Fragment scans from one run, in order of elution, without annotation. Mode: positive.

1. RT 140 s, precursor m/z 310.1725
m/z 70.067 [0.22] 84.083 [0.07] 104.054 [0.15] 120.082 [0.29] 129.106 [0.07] 130.092 [0.14] 147.114 [0.37] 217.132 [0.49] 218.134 [0.06] 226.155 [0.11] 244.165 [1.00] 245.161 [0.09] 300.175 [0.13] 301.181 [0.07].

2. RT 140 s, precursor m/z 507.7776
m/z 181.096 [0.25] 183.143 [0.19] 208.099 [0.26] 217.118 [1.00] 237.115 [0.23] 246.124 [0.24] 266.129 [0.24] 314.169 [0.55] 328.176 [0.27] 345.170 [0.38] 346.153 [0.22] 363.184 [0.32] 446.211 [0.24] 474.211 [0.49].

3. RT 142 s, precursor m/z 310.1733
m/z 70.067 [0.29] 84.083 [0.10] 104.052 [0.12] 120.081 [0.40] 129.102 [0.14] 130.085 [0.22] 147.112 [0.27] 153.104 [0.06] 217.133 [0.52] 218.139 [0.11] 226.155 [0.16] 244.166 [1.00] 245.155 [0.07] 300.172 [0.13].

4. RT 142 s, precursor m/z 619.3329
m/z 104.054 [0.11] 120.085 [0.12] 147.117 [0.12] 201.108 [0.25] 217.139 [0.16] 226.157 [0.27] 229.103 [0.21] 244.166 [1.00] 245.127 [0.12] 358.159 [0.12] 376.172 [0.23] 391.236 [0.33] 473.208 [0.17] 619.326 [0.28].

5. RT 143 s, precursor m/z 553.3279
m/z 183.146 [0.31] 211.146 [0.21] 212.104 [0.41] 227.105 [0.13] 229.156 [1.00] 230.154 [0.22] 244.127 [0.41] 245.118 [0.15] 309.147 [0.15] 325.189 [0.18] 326.197 [0.30] 343.197 [0.18] 440.252 [0.26] 553.331 [0.15].

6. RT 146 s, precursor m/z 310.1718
m/z 70.068 [0.47] 84.082 [0.21] 120.081 [0.69] 121.083 [0.11] 130.085 [0.28] 147.113 [0.45] 148.116 [0.14] 211.083 [0.14] 217.133 [0.19] 218.144 [0.19] 244.163 [1.00] 251.108 [0.15] 289.058 [0.12] 300.172 [0.16].

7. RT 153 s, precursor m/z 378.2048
m/z 70.067 [0.27] 86.098 [0.31] 157.065 [0.38] 167.085 [0.79] 175.075 [0.44] 184.111 [0.43] 195.075 [0.39] 201.123 [0.28] 203.063 [0.50] 212.105 [0.87] 229.155 [1.00] 264.141 [0.22] 280.167 [0.20] 309.147 [0.37].

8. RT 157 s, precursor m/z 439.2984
m/z 70.068 [0.06] 86.097 [0.08] 98.060 [0.03] 116.072 [0.12] 126.057 [0.02] 183.150 [0.97] 184.151 [0.10] 211.145 [1.00] 212.146 [0.09] 229.155 [0.16] 230.156 [0.02] 324.230 [0.04] 326.208 [0.09] 327.206 [0.02].

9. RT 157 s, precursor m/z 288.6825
m/z 110.072 [1.00] 120.053 [0.11] 126.024 [0.12] 138.065 [0.21] 172.022 [0.15] 178.132 [0.30] 189.061 [0.16] 190.079 [0.14] 206.131 [0.11] 217.046 [0.18] 223.154 [0.36] 248.126 [0.11] 261.124 [0.10] 286.074 [0.11].

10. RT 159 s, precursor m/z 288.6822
m/z 70.070 [0.11] 83.059 [0.13] 86.099 [0.16] 95.064 [0.14] 110.072 [0.93] 116.071 [0.17] 142.003 [0.07] 155.097 [0.07] 178.134 [0.46] 179.134 [0.13] 223.157 [1.00] 234.147 [0.08] 244.048 [0.08] 251.148 [0.35].

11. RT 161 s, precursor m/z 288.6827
m/z 70.066 [0.20] 110.072 [1.00] 111.078 [0.08] 116.071 [0.44] 149.106 [0.15] 155.093 [0.08] 166.063 [0.11] 178.134 [0.65] 181.110 [0.06] 193.939 [0.07] 206.126 [0.07] 223.157 [0.74] 224.158 [0.18] 251.147 [0.29].

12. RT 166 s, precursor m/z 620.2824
m/z 181.064 [0.23] 185.085 [0.13] 187.085 [0.10] 217.131 [1.00] 218.135 [0.13] 233.093 [0.32] 245.136 [0.27] 261.105 [0.11] 294.153 [0.18] 341.763 [0.12] 380.860 [0.10] 414.122 [0.10] 447.685 [0.10] 475.731 [0.10].

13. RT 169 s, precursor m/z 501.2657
m/z 136.076 [0.18] 155.082 [0.18] 183.150 [0.23] 213.086 [0.34] 229.100 [0.23] 230.113 [1.00] 231.121 [0.11] 233.129 [0.17] 240.172 [0.14] 245.130 [0.12] 252.136 [0.20] 261.123 [0.14] 301.191 [0.16] 337.222 [0.33].

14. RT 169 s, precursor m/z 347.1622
m/z 91.056 [0.53] 119.049 [0.48] 136.076 [0.35] 205.080 [0.34] 251.105 [0.23] 260.123 [0.25] 267.112 [0.41] 272.134 [0.97] 276.127 [0.23] 281.116 [0.27] 300.140 [0.26] 301.146 [0.53] 310.153 [1.00] 336.670 [0.27].

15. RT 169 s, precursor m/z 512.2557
m/z 70.066 [0.19] 136.074 [0.80] 147.042 [0.22] 217.134 [1.00] 230.115 [0.38] 233.129 [0.35] 240.168 [0.24] 245.127 [0.30] 262.125 [0.25] 324.138 [0.18] 339.130 [0.18] 359.214 [0.31] 430.187 [0.21] 502.253 [0.20].

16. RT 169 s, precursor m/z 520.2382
m/z 136.076 [0.20] 338.659 [0.19] 349.134 [0.12] 391.685 [0.44] 392.181 [0.21] 394.198 [0.39] 394.698 [0.23] 430.188 [0.16] 438.696 [0.16] 463.215 [0.15] 475.727 [1.00] 476.228 [0.59] 511.727 [0.16] 512.216 [0.13].

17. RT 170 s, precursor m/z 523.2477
m/z 136.072 [0.26] 310.145 [0.23] 345.670 [0.22] 391.681 [0.35] 392.184 [0.41] 393.182 [0.36] 394.195 [0.66] 394.695 [0.31] 422.203 [0.38] 454.711 [0.29] 475.726 [1.00] 476.232 [0.86] 476.729 [0.60] 511.717 [0.29].

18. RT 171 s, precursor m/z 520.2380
m/z 136.072 [0.31] 258.116 [0.29] 271.128 [0.29] 272.135 [0.32] 295.120 [0.27] 310.153 [0.30] 338.153 [0.27] 372.674 [0.30] 391.682 [0.81] 392.184 [0.57] 394.194 [0.70] 394.691 [0.31] 475.732 [1.00] 476.221 [0.55].

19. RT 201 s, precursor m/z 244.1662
m/z 57.060 [0.08] 103.055 [0.07] 105.038 [0.10] 131.064 [0.07] 159.066 [0.22] 160.074 [0.07] 172.075 [0.15] 173.078 [0.11] 175.071 [0.08] 184.077 [0.11] 186.093 [0.12] 215.070 [0.07] 242.149 [0.09] 244.168 [1.00].

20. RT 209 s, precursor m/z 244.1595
m/z 159.067 [1.00] 160.074 [0.25] 162.060 [0.12] 170.056 [0.21] 172.074 [0.58] 173.083 [0.16] 175.101 [0.15] 184.076 [0.31] 185.081 [0.12] 198.086 [0.19] 212.099 [0.16] 223.919 [0.14] 228.106 [0.12] 242.160 [0.19].

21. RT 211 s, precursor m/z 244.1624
m/z 130.061 [0.13] 154.067 [0.07] 158.060 [0.17] 159.068 [1.00] 160.069 [0.10] 163.928 [0.08] 172.076 [0.35] 173.081 [0.09] 184.076 [0.44] 185.081 [0.08] 198.087 [0.10] 202.083 [0.09] 212.104 [0.15] 242.151 [0.17].

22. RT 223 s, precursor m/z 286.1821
m/z 146.060 [0.09] 158.060 [0.10] 159.069 [0.40] 160.073 [0.08] 162.060 [0.08] 168.094 [0.08] 172.078 [0.11] 174.052 [0.10] 184.074 [0.35] 198.090 [0.22] 227.101 [0.10] 270.185 [0.53] 284.169 [0.13] 286.179 [1.00].

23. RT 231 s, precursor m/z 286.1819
m/z 147.066 [0.11] 158.064 [0.16] 159.067 [0.43] 162.057 [0.13] 172.078 [0.27] 173.079 [0.12] 175.059 [0.13] 183.066 [0.12] 184.075 [0.35] 186.056 [0.27] 188.066 [0.12] 198.088 [1.00] 225.111 [0.14] 240.136 [0.11].

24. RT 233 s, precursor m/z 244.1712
m/z 146.056 [0.02] 148.043 [0.02] 156.075 [0.02] 158.056 [0.03] 159.067 [0.78] 160.070 [0.07] 168.081 [0.03] 172.076 [0.23] 173.079 [0.04] 175.063 [0.08] 184.076 [0.25] 185.082 [0.16] 242.152 [0.18] 244.168 [1.00].

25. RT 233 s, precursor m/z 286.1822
m/z 158.059 [0.22] 159.067 [0.49] 160.073 [0.13] 162.054 [0.18] 172.074 [0.35] 175.063 [0.26] 183.069 [0.12] 184.074 [0.33] 185.084 [0.12] 188.070 [0.16] 198.090 [0.48] 199.098 [0.16] 212.104 [0.16] 286.178 [1.00].

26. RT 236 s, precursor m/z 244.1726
m/z 130.066 [0.01] 158.059 [0.03] 159.067 [0.52] 160.072 [0.05] 168.080 [0.01] 172.074 [0.19] 173.082 [0.03] 174.087 [0.01] 175.065 [0.01] 184.077 [0.05] 185.081 [0.02] 186.094 [0.02] 242.154 [0.03] 244.170 [1.00].

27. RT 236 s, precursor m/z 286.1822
m/z 158.060 [0.15] 159.065 [0.43] 162.052 [0.24] 172.073 [0.18] 174.055 [0.15] 175.066 [0.13] 183.066 [0.27] 184.076 [0.41] 185.083 [0.22] 198.089 [0.58] 202.087 [0.13] 212.103 [0.11] 240.136 [0.12] 286.178 [1.00].

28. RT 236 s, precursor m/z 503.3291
m/z 135.116 [0.02] 144.038 [0.03] 226.098 [0.03] 242.156 [0.04] 244.170 [1.00] 245.170 [0.09] 246.171 [0.06] 254.951 [0.03] 260.164 [0.50] 261.165 [0.11] 264.898 [0.02] 267.029 [0.02] 419.433 [0.03] 442.280 [0.02].

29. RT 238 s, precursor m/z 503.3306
m/z 85.028 [0.09] 159.068 [0.07] 244.171 [0.77] 245.171 [0.20] 246.184 [0.10] 260.163 [1.00] 338.064 [0.09] 373.719 [0.11] 383.217 [0.12] 389.847 [0.09] 400.860 [0.11] 404.788 [0.08] 405.891 [0.08] 500.376 [0.15].

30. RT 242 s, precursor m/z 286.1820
m/z 158.057 [0.16] 159.066 [0.69] 160.077 [0.16] 162.054 [0.17] 172.075 [0.20] 175.062 [0.38] 176.067 [0.19] 183.069 [0.21] 184.076 [0.44] 185.081 [0.13] 186.078 [0.21] 198.091 [0.47] 212.107 [0.14] 286.181 [1.00].

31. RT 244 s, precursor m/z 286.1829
m/z 158.060 [0.12] 159.066 [0.92] 162.057 [0.19] 172.076 [0.24] 175.063 [0.29] 176.072 [0.10] 183.068 [0.18] 184.075 [0.46] 185.082 [0.14] 186.083 [0.12] 198.091 [0.56] 199.096 [0.18] 226.121 [0.10] 286.180 [1.00].

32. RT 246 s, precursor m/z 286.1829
m/z 158.060 [0.09] 159.068 [0.57] 160.071 [0.10] 162.053 [0.16] 172.076 [0.22] 175.061 [0.16] 183.070 [0.16] 184.076 [0.38] 185.082 [0.16] 186.086 [0.19] 198.091 [0.57] 199.093 [0.11] 200.074 [0.10] 286.179 [1.00].

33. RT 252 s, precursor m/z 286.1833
m/z 158.059 [0.19] 159.067 [0.77] 160.070 [0.13] 162.054 [0.19] 172.075 [0.30] 175.062 [0.24] 176.071 [0.12] 183.068 [0.20] 184.075 [0.71] 185.081 [0.26] 188.070 [0.12] 198.091 [1.00] 212.106 [0.11] 226.121 [0.12].

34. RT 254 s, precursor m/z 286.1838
m/z 158.059 [0.21] 159.067 [0.86] 162.054 [0.25] 172.075 [0.28] 175.060 [0.14] 183.067 [0.33] 184.075 [0.65] 185.081 [0.25] 186.083 [0.13] 188.071 [0.14] 198.091 [1.00] 199.096 [0.17] 212.104 [0.15] 240.139 [0.16].

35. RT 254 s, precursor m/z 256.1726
m/z 130.066 [0.10] 146.062 [0.18] 147.072 [0.09] 159.069 [0.78] 172.076 [0.58] 175.062 [0.60] 184.073 [0.45] 185.079 [0.30] 186.057 [1.00] 187.058 [0.08] 188.073 [0.30] 198.926 [0.09] 216.934 [0.09] 256.172 [0.33].

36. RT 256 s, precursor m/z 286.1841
m/z 158.060 [0.12] 159.068 [0.45] 162.056 [0.23] 172.076 [0.17] 174.055 [0.07] 175.062 [0.11] 184.075 [0.50] 185.082 [0.12] 186.077 [0.07] 198.089 [0.64] 199.097 [0.11] 212.105 [0.08] 240.137 [0.09] 286.180 [1.00].

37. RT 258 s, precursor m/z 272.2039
m/z 158.061 [0.02] 159.068 [0.40] 160.071 [0.03] 162.054 [0.02] 168.080 [0.05] 172.076 [0.19] 173.079 [0.06] 175.063 [0.03] 184.076 [0.24] 185.083 [0.14] 186.089 [0.07] 198.091 [0.04] 270.185 [0.50] 272.202 [1.00].

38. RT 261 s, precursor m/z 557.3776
m/z 269.879 [0.05] 270.185 [1.00] 271.192 [0.32] 272.202 [0.73] 273.206 [0.08] 284.196 [0.09] 286.179 [0.83] 287.180 [0.16] 288.193 [0.60] 289.199 [0.08] 300.202 [0.07] 352.858 [0.05] 502.413 [0.05] 526.951 [0.05].

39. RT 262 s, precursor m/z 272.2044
m/z 145.052 [0.01] 159.068 [0.40] 160.071 [0.04] 168.080 [0.03] 169.082 [0.01] 172.075 [0.19] 173.081 [0.04] 175.065 [0.01] 184.075 [0.25] 185.082 [0.14] 186.089 [0.06] 198.093 [0.02] 270.186 [0.38] 272.202 [1.00].

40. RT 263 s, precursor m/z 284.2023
m/z 156.081 [0.14] 158.058 [0.19] 159.067 [0.52] 160.073 [0.11] 162.055 [0.23] 172.076 [0.33] 174.055 [0.10] 175.062 [0.17] 183.069 [0.22] 184.074 [0.71] 185.084 [0.14] 198.091 [1.00] 199.095 [0.16] 212.104 [0.12].

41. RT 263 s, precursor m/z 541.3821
m/z 150.958 [0.03] 159.067 [0.02] 196.950 [0.02] 270.185 [0.85] 271.184 [0.12] 272.200 [1.00] 273.203 [0.15] 274.206 [0.02] 286.176 [0.05] 312.871 [0.02] 316.342 [0.02] 351.853 [0.02] 425.327 [0.02] 478.000 [0.02].

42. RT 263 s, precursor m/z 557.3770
m/z 159.060 [0.04] 270.183 [0.97] 271.190 [0.12] 272.199 [1.00] 273.204 [0.07] 274.211 [0.04] 286.181 [0.51] 287.179 [0.14] 288.194 [0.54] 289.196 [0.13] 297.110 [0.04] 300.193 [0.06] 353.829 [0.04] 417.971 [0.04].

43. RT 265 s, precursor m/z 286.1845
m/z 158.059 [0.19] 159.068 [0.80] 162.054 [0.21] 172.075 [0.28] 175.061 [0.09] 183.068 [0.14] 184.075 [0.43] 185.080 [0.11] 186.088 [0.23] 198.090 [0.54] 199.094 [0.10] 212.107 [0.09] 240.138 [0.07] 286.181 [1.00].

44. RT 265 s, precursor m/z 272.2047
m/z 130.065 [0.01] 158.060 [0.02] 159.069 [0.40] 160.072 [0.05] 168.081 [0.03] 172.076 [0.19] 173.082 [0.04] 184.075 [0.22] 185.082 [0.13] 186.089 [0.05] 198.091 [0.03] 199.093 [0.01] 270.186 [0.49] 272.202 [1.00].

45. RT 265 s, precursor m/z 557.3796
m/z 159.064 [0.07] 174.051 [0.03] 214.976 [0.02] 270.185 [0.83] 271.187 [0.08] 272.198 [1.00] 273.203 [0.19] 274.200 [0.02] 286.179 [0.80] 287.185 [0.21] 288.196 [0.44] 289.197 [0.06] 290.203 [0.03] 424.210 [0.03].

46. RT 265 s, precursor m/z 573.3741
m/z 159.065 [0.02] 162.045 [0.01] 184.074 [0.03] 198.090 [0.02] 199.097 [0.02] 240.139 [0.01] 260.157 [0.01] 270.186 [0.01] 286.178 [1.00] 287.181 [0.18] 288.195 [0.38] 289.196 [0.05] 422.938 [0.01] 483.563 [0.01].

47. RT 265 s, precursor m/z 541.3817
m/z 173.019 [0.02] 185.077 [0.02] 226.126 [0.02] 254.126 [0.03] 260.075 [0.02] 270.186 [1.00] 271.184 [0.21] 271.299 [0.03] 272.200 [0.83] 273.201 [0.11] 286.178 [0.14] 288.197 [0.03] 305.129 [0.02] 399.837 [0.02].

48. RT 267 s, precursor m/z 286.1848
m/z 158.059 [0.13] 159.068 [0.64] 160.072 [0.09] 162.055 [0.21] 172.075 [0.23] 175.062 [0.10] 183.068 [0.17] 184.075 [0.47] 185.081 [0.12] 186.081 [0.09] 198.091 [0.56] 199.095 [0.11] 212.106 [0.09] 286.181 [1.00].

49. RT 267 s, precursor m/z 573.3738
m/z 159.066 [0.04] 184.074 [0.02] 185.079 [0.04] 226.131 [0.03] 227.124 [0.02] 286.179 [1.00] 287.183 [0.24] 288.195 [0.41] 289.196 [0.11] 300.199 [0.02] 304.840 [0.02] 335.045 [0.02] 368.975 [0.02] 430.403 [0.02].

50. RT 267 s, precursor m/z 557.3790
m/z 162.052 [0.04] 185.077 [0.04] 198.806 [0.04] 270.185 [0.85] 271.057 [0.04] 271.189 [0.21] 272.200 [1.00] 273.203 [0.09] 284.202 [0.12] 286.179 [0.80] 287.180 [0.11] 288.193 [0.57] 290.902 [0.04] 298.210 [0.06].

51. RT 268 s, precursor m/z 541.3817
m/z 172.072 [0.03] 185.155 [0.03] 210.042 [0.04] 258.184 [0.04] 270.185 [1.00] 271.187 [0.15] 272.198 [0.94] 273.207 [0.20] 286.172 [0.08] 288.197 [0.03] 433.821 [0.03] 451.360 [0.03] 451.984 [0.03] 531.174 [0.05].

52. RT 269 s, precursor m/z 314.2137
m/z 158.058 [0.23] 159.068 [0.53] 160.075 [0.22] 172.075 [0.55] 174.059 [0.13] 175.063 [0.15] 176.062 [0.11] 184.074 [0.28] 186.084 [0.17] 188.072 [0.13] 196.071 [0.13] 198.088 [0.18] 216.103 [0.11] 314.211 [1.00].

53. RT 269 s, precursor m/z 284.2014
m/z 159.067 [1.00] 160.073 [0.24] 162.053 [0.12] 172.075 [0.33] 175.060 [0.22] 183.064 [0.14] 184.075 [0.41] 185.085 [0.12] 186.061 [0.15] 188.068 [0.11] 198.090 [0.66] 199.095 [0.13] 212.109 [0.14] 284.201 [0.93].

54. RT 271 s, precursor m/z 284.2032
m/z 146.057 [0.08] 158.059 [0.07] 159.067 [0.58] 160.073 [0.18] 172.073 [0.23] 174.052 [0.08] 175.060 [0.15] 183.064 [0.06] 184.076 [0.22] 188.066 [0.06] 198.090 [0.18] 199.099 [0.06] 212.104 [0.06] 284.200 [1.00].

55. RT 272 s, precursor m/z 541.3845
m/z 159.067 [0.01] 184.073 [0.02] 185.082 [0.02] 269.261 [0.01] 270.184 [0.92] 271.187 [0.21] 272.200 [1.00] 273.204 [0.07].

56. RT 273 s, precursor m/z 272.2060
m/z 130.067 [0.01] 145.052 [0.01] 158.060 [0.01] 159.069 [0.51] 160.072 [0.08] 168.081 [0.03] 172.076 [0.24] 173.081 [0.05] 184.076 [0.22] 185.082 [0.12] 186.090 [0.07] 198.090 [0.02] 270.186 [0.33] 272.203 [1.00].

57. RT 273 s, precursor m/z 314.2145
m/z 158.066 [0.13] 159.069 [0.88] 160.074 [0.20] 162.052 [0.15] 172.078 [0.36] 173.077 [0.11] 175.064 [0.12] 184.074 [0.77] 185.080 [0.15] 186.089 [0.11] 188.066 [0.15] 196.079 [0.16] 198.091 [0.10] 314.211 [1.00].

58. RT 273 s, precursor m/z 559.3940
m/z 159.065 [0.02] 162.053 [0.01] 270.185 [0.39] 271.188 [0.14] 272.200 [1.00] 273.203 [0.12] 274.201 [0.03] 279.141 [0.01] 288.196 [0.78] 289.198 [0.20] 290.206 [0.02] 298.219 [0.02] 307.874 [0.01].

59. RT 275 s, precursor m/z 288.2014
m/z 158.060 [0.05] 159.069 [0.51] 160.072 [0.04] 162.055 [0.13] 172.076 [0.12] 173.081 [0.03] 175.063 [0.06] 186.091 [0.18] 187.096 [0.02] 200.106 [0.02] 214.121 [0.02] 270.186 [0.02] 286.181 [0.02] 288.198 [1.00].

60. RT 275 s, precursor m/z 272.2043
m/z 147.064 [0.02] 159.068 [0.30] 160.070 [0.03] 168.081 [0.03] 172.076 [0.16] 173.080 [0.03] 175.062 [0.09] 184.074 [0.19] 185.080 [0.09] 186.087 [0.05] 188.068 [0.02] 198.090 [0.03] 270.186 [0.29] 272.201 [1.00].

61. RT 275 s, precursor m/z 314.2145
m/z 158.057 [0.18] 159.068 [0.53] 160.073 [0.12] 162.053 [0.15] 172.073 [0.12] 175.062 [0.19] 184.075 [0.36] 185.084 [0.09] 186.089 [0.10] 188.069 [0.11] 198.089 [0.09] 212.109 [0.10] 296.204 [0.09] 314.211 [1.00].

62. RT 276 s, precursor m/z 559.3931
m/z 159.062 [0.05] 204.026 [0.05] 226.261 [0.04] 270.186 [0.36] 271.186 [0.05] 272.200 [0.59] 273.200 [0.15] 286.204 [0.08] 288.197 [1.00] 289.198 [0.22] 298.218 [0.24] 300.199 [0.04] 389.467 [0.04] 453.218 [0.05].

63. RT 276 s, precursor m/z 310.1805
m/z 144.038 [0.11] 158.061 [0.12] 159.066 [0.31] 162.056 [0.21] 170.971 [0.11] 171.071 [0.10] 172.073 [0.16] 184.074 [1.00] 185.076 [0.15] 188.072 [0.09] 196.077 [0.31] 210.089 [0.16] 227.090 [0.09] 238.145 [0.10].

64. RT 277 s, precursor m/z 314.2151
m/z 158.059 [0.13] 159.067 [0.65] 160.072 [0.16] 162.056 [0.14] 172.075 [0.44] 174.054 [0.15] 175.062 [0.16] 184.076 [0.23] 185.082 [0.09] 188.071 [0.10] 196.076 [0.09] 216.102 [0.10] 296.199 [0.09] 314.212 [1.00].

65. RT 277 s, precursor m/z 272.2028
m/z 147.068 [0.03] 159.069 [0.29] 168.079 [0.02] 172.075 [0.18] 173.081 [0.06] 175.063 [0.20] 176.067 [0.02] 184.076 [0.18] 185.082 [0.11] 186.087 [0.06] 188.069 [0.04] 198.090 [0.03] 270.183 [0.37] 272.201 [1.00].

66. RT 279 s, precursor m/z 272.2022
m/z 147.068 [0.06] 159.068 [0.45] 168.081 [0.03] 172.075 [0.27] 173.079 [0.05] 175.062 [0.28] 184.076 [0.28] 185.081 [0.09] 186.086 [0.09] 187.095 [0.03] 188.072 [0.06] 198.089 [0.04] 270.186 [0.42] 272.202 [1.00].

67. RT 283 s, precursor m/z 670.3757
m/z 85.028 [0.33] 129.058 [0.21] 272.147 [0.15] 305.123 [0.28] 315.105 [1.00] 333.112 [0.27] 381.263 [0.63] 391.164 [0.33] 446.325 [0.17] 503.243 [0.33] 519.205 [0.17] 527.320 [0.60] 537.229 [0.17] 543.286 [0.20].

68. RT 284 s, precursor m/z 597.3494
m/z 143.000 [0.10] 203.036 [0.09] 221.095 [0.10] 227.092 [0.10] 284.191 [0.10] 286.184 [0.11] 296.204 [0.09] 297.210 [0.09] 298.216 [1.00] 299.221 [0.47] 302.215 [0.13] 312.204 [0.10] 314.215 [0.53] 561.290 [0.12].

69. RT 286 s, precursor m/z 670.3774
m/z 203.025 [0.20] 213.102 [0.14] 263.043 [0.15] 271.054 [0.15] 315.104 [0.77] 333.117 [0.15] 357.185 [0.17] 381.256 [1.00] 391.151 [0.15] 409.173 [0.16] 503.248 [0.21] 527.328 [0.22] 537.233 [0.22] 562.292 [0.17].

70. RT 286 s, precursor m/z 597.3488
m/z 87.050 [0.02] 185.013 [0.03] 227.096 [0.03] 263.050 [0.03] 284.205 [0.03] 286.182 [0.02] 296.204 [0.05] 297.215 [0.04] 298.218 [1.00] 299.224 [0.37] 300.224 [0.07] 314.211 [0.23] 543.265 [0.03] 561.293 [0.04].

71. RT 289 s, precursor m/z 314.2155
m/z 158.059 [0.11] 159.068 [0.49] 160.075 [0.10] 162.056 [0.11] 172.076 [0.27] 173.080 [0.06] 175.063 [0.16] 183.068 [0.06] 184.074 [0.18] 185.082 [0.06] 198.091 [0.11] 216.102 [0.07] 296.201 [0.05] 314.212 [1.00].

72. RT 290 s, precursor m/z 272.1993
m/z 146.060 [0.06] 147.070 [0.09] 159.066 [0.34] 160.069 [0.05] 172.076 [0.36] 173.078 [0.08] 174.064 [0.05] 175.062 [0.35] 184.076 [0.34] 185.078 [0.22] 186.086 [0.12] 188.074 [0.07] 270.185 [0.32] 272.197 [1.00].

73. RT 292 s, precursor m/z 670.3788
m/z 95.082 [0.10] 171.063 [0.11] 211.128 [0.22] 221.095 [0.14] 263.044 [0.18] 275.120 [0.10] 305.125 [0.20] 315.104 [0.43] 357.236 [0.10] 358.196 [0.10] 381.261 [1.00] 502.887 [0.13] 527.324 [0.25] 561.299 [0.11].

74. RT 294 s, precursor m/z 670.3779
m/z 203.025 [0.25] 211.127 [0.24] 263.043 [0.48] 305.121 [0.19] 315.103 [0.68] 317.118 [0.21] 333.121 [0.19] 381.260 [1.00] 391.167 [0.20] 409.171 [0.53] 503.247 [0.42] 527.329 [0.33] 537.225 [0.38] 561.287 [0.19].

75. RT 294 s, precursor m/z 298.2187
m/z 146.065 [0.04] 159.068 [0.38] 160.077 [0.05] 168.077 [0.04] 172.076 [0.31] 173.080 [0.12] 184.075 [0.32] 185.083 [0.12] 186.090 [0.05] 198.090 [0.12] 210.089 [0.05] 224.103 [0.05] 296.201 [0.05] 298.216 [1.00].

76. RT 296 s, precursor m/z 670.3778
m/z 153.127 [0.26] 187.002 [0.22] 263.054 [0.34] 275.120 [0.27] 281.133 [0.27] 315.111 [0.74] 331.137 [0.39] 381.263 [1.00] 391.164 [0.25] 409.165 [0.27] 410.178 [0.26] 503.259 [0.55] 527.325 [0.32] 537.233 [0.23].

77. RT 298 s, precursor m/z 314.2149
m/z 146.060 [0.14] 158.062 [0.08] 159.067 [0.46] 162.057 [0.11] 172.077 [0.17] 175.062 [0.26] 184.077 [0.22] 185.083 [0.08] 188.071 [0.14] 198.092 [0.18] 245.105 [0.09] 263.116 [0.08] 312.231 [0.21] 314.212 [1.00].

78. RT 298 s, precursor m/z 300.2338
m/z 130.068 [0.02] 146.057 [0.02] 159.068 [0.37] 160.072 [0.04] 172.076 [0.20] 173.082 [0.04] 175.065 [0.03] 184.076 [0.24] 185.083 [0.10] 186.090 [0.06] 198.091 [0.04] 212.108 [0.02] 298.217 [0.67] 300.232 [1.00].

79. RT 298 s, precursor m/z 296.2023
m/z 159.069 [0.46] 160.068 [0.07] 168.082 [0.20] 172.075 [0.39] 173.081 [0.10] 183.071 [0.09] 184.076 [1.00] 185.082 [0.50] 186.090 [0.20] 198.089 [0.19] 210.090 [0.20] 211.098 [0.06] 212.107 [0.09] 296.198 [0.34].

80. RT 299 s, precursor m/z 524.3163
m/z 85.028 [0.23] 108.031 [0.17] 158.996 [0.16] 209.084 [0.20] 211.128 [0.88] 235.071 [0.26] 263.118 [0.25] 281.123 [0.15] 287.119 [0.23] 323.140 [0.17] 357.193 [1.00] 381.258 [0.83] 409.175 [0.24] 416.241 [0.22].

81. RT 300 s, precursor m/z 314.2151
m/z 158.060 [0.07] 159.069 [0.33] 160.072 [0.07] 162.053 [0.11] 172.074 [0.16] 175.061 [0.19] 184.075 [0.19] 185.085 [0.06] 186.086 [0.09] 188.070 [0.05] 198.092 [0.17] 245.106 [0.09] 312.229 [0.15] 314.212 [1.00].

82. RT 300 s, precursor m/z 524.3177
m/z 85.032 [0.33] 187.051 [0.26] 201.010 [0.24] 207.014 [0.22] 211.130 [0.87] 221.104 [0.26] 227.086 [0.21] 263.120 [0.35] 305.133 [0.36] 349.145 [0.29] 357.186 [1.00] 381.265 [0.82] 415.231 [0.30] 416.227 [0.20].

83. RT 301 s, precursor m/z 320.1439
m/z 159.066 [0.17] 160.071 [0.15] 163.055 [0.05] 187.094 [0.07] 193.948 [0.05] 198.097 [0.05] 200.103 [0.05] 209.083 [0.05] 224.147 [0.04] 227.096 [0.06] 246.107 [0.05] 316.223 [0.07] 317.226 [1.00] 318.234 [0.22].

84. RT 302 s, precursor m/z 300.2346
m/z 159.067 [0.24] 160.071 [0.03] 168.079 [0.01] 172.075 [0.15] 173.076 [0.04] 175.061 [0.02] 184.076 [0.19] 185.082 [0.09] 186.091 [0.04] 198.093 [0.02] 200.106 [0.02] 214.115 [0.01] 298.216 [0.51] 300.232 [1.00].

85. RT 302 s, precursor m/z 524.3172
m/z 185.077 [0.15] 189.008 [0.11] 211.128 [0.63] 227.086 [0.14] 246.113 [0.13] 263.115 [0.22] 329.116 [0.12] 331.140 [0.22] 347.155 [0.13] 357.190 [0.68] 381.261 [1.00] 397.234 [0.19] 409.168 [0.21] 415.228 [0.13].

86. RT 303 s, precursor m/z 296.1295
m/z 145.049 [0.07] 154.059 [0.07] 159.067 [0.67] 160.072 [0.12] 168.079 [0.17] 170.055 [0.05] 172.075 [0.29] 173.074 [0.09] 184.074 [1.00] 185.084 [0.68] 186.089 [0.12] 198.090 [0.10] 224.892 [0.07] 245.104 [0.05].

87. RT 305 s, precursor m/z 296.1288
m/z 159.066 [0.22] 160.069 [0.05] 168.082 [0.23] 172.075 [0.45] 183.054 [0.04] 184.076 [1.00] 185.082 [0.57] 186.090 [0.25] 188.072 [0.04] 198.092 [0.10] 199.089 [0.06] 244.855 [0.04] 277.897 [0.04] 282.249 [0.04].

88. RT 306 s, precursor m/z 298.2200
m/z 159.069 [0.33] 160.073 [0.03] 168.080 [0.05] 172.076 [0.20] 173.083 [0.04] 183.072 [0.01] 184.075 [0.41] 185.084 [0.18] 186.090 [0.08] 187.090 [0.01] 198.093 [0.05] 199.099 [0.01] 200.103 [0.02] 298.219 [1.00].

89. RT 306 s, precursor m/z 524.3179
m/z 185.010 [0.28] 187.058 [0.17] 191.020 [0.22] 211.129 [0.63] 227.094 [0.22] 245.034 [0.21] 245.104 [0.24] 287.116 [0.18] 305.127 [0.23] 317.124 [0.17] 329.128 [0.26] 357.186 [0.61] 381.259 [1.00] 415.231 [0.16].

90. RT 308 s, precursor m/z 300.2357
m/z 158.058 [0.01] 159.068 [0.27] 160.072 [0.04] 168.079 [0.02] 172.075 [0.20] 173.079 [0.03] 184.075 [0.14] 185.082 [0.09] 186.089 [0.04] 187.095 [0.02] 198.090 [0.02] 228.136 [0.01] 298.216 [0.37] 300.233 [1.00].

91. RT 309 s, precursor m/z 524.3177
m/z 169.046 [0.15] 171.135 [0.18] 211.129 [0.74] 227.092 [0.32] 245.100 [0.46] 263.046 [0.31] 287.117 [0.16] 305.129 [0.17] 317.131 [0.16] 331.138 [0.27] 357.191 [0.94] 381.258 [1.00] 391.159 [0.15] 409.177 [0.25].

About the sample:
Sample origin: Pseudomonas aeruginosa
Mass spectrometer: microTOF LC
Genotype: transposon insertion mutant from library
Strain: PA14
Extract: ethyl acetate/methanol
Project: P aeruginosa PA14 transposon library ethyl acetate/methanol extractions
